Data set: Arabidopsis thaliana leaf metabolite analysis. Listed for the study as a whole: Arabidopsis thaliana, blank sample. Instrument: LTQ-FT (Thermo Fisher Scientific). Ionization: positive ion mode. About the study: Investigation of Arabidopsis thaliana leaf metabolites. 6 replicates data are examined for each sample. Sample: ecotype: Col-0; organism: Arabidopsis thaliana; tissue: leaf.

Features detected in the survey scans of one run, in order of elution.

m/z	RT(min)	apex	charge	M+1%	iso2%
953.436	0.08	2.0e4	-	-	-
1120.672	0.12	8.2e3	-	-	-
811.391	0.18	1.0e4	-	-	-
609.250	0.18	6.7e3	-	-	-
1139.598	0.20	5.9e3	-	-	-
1101.597	0.22	5.8e3	-	-	-
953.426	0.23	1.8e4	-	-	-
810.969	0.23	6.4e3	-	-	-
307.996	0.23	5.6e3	-	-	-
811.365	0.23	3.9e3	-	-	-
808.407	0.26	1.5e4	-	-	-
609.315	0.28	6.6e3	-	-	-
810.466	0.28	4.7e3	-	-	-
269.948	0.31	7.4e3	-	-	-
821.409	0.31	6.2e3	-	-	-
819.417	0.33	7.1e3	-	-	-
1119.733	0.33	5.0e3	-	-	-
848.866	0.34	6.6e3	-	-	-
816.987	0.34	4.5e3	-	-	-
397.213	0.36	7.1e3	-	-	-
222.948	0.36	4.9e3	-	-	-
608.279	0.36	3.1e3	-	-	-
267.951	0.37	2.2e4	-	-	-
570.326	0.37	1.7e4	2	63	-
608.269	0.37	1.4e4	-	-	-
610.319	0.37	3.1e3	-	-	-
308.003	0.45	9.6e3	-	-	-
1124.631	0.45	5.6e3	-	-	-
1118.724	0.47	1.7e4	-	-	-
311.995	0.53	2.2e4	-	-	-
1121.171	0.55	1.3e4	-	-	-
1186.650	0.55	8.8e3	-	-	-
1185.648	0.61	1.3e4	-	-	-
269.948	0.74	6.7e3	-	-	-
810.365	0.74	6.6e3	-	-	-
1120.675	0.76	9.7e3	2	133	-
1124.628	0.76	7.9e3	-	-	-
1103.652	0.77	6.9e3	-	-	-
265.954	0.79	1.9e4	-	-	-
811.390	0.79	1.0e4	-	-	-
608.269	0.82	1.1e4	-	-	-
810.375	0.84	1.1e4	-	-	-
309.993	0.84	6.4e3	-	-	-
570.828	0.93	1.3e4	-	-	-
235.180	0.93	6.5e3	-	-	-
609.264	0.95	3.9e4	1	38	-
267.951	0.95	2.2e4	-	-	-
265.954	0.95	1.9e4	-	-	-
625.276	0.95	8.2e3	-	-	-
830.393	0.96	1.5e4	-	-	-
608.269	0.96	1.3e4	-	-	-
626.346	0.96	8.8e3	-	-	-
609.311	0.96	8.4e3	-	-	-
1118.723	0.96	8.4e3	-	-	-
810.969	0.96	5.4e3	-	-	-
307.996	0.98	5.8e3	-	-	-
829.891	0.99	3.3e4	-	-	-
1239.541	0.99	5.6e3	-	-	-
1124.721	0.99	5.5e3	-	-	-
553.584	0.99	3.6e3	-	-	-
235.181	1.06	7.3e3	-	-	-
680.349	1.07	8.5e3	-	-	-
309.992	1.07	4.1e3	-	-	-
611.289	1.10	3.8e4	-	-	-
570.326	1.10	1.8e4	-	-	-
607.265	1.12	4.2e4	-	-	-
265.954	1.12	2.3e4	-	-	-
810.868	1.17	5.5e3	-	-	-
1120.669	1.18	1.6e4	2	129	-
1361.259	1.23	1.4e4	-	-	-
810.387	1.27	2.0e4	-	-	-
810.361	1.27	7.3e3	-	-	-
1360.755	1.27	7.0e3	-	-	-
1185.649	1.29	1.1e4	-	-	-
309.993	1.29	6.9e3	-	-	-
310.005	1.30	2.1e4	-	-	-
609.264	1.36	3.4e4	1	38	-
570.325	1.36	2.0e4	-	-	-
553.930	1.36	1.6e4	-	-	-
830.393	1.36	1.5e4	-	-	-
311.995	1.37	2.6e4	-	-	-
819.416	1.37	1.1e4	-	-	-
1124.628	1.37	7.0e3	-	-	-
222.948	1.39	4.9e3	-	-	-
267.951	1.42	2.1e4	-	-	-
1126.689	1.42	7.3e3	-	-	-
282.003	1.42	6.9e3	-	-	-
609.236	1.42	3.3e3	-	-	-
311.996	1.43	2.3e4	-	-	-
265.954	1.45	2.4e4	-	-	-
808.406	1.45	1.3e4	-	-	-
810.992	1.45	4.9e3	-	-	-
821.908	1.46	6.2e3	-	-	-
309.993	1.48	4.5e3	-	-	-
1120.672	1.50	1.0e4	1	79	-
224.945	1.50	7.4e3	-	-	-
810.366	1.50	5.9e3	-	-	-
1118.724	1.51	8.5e3	-	-	-
810.465	1.51	4.7e3	-	-	-
280.006	1.55	7.2e3	-	-	-
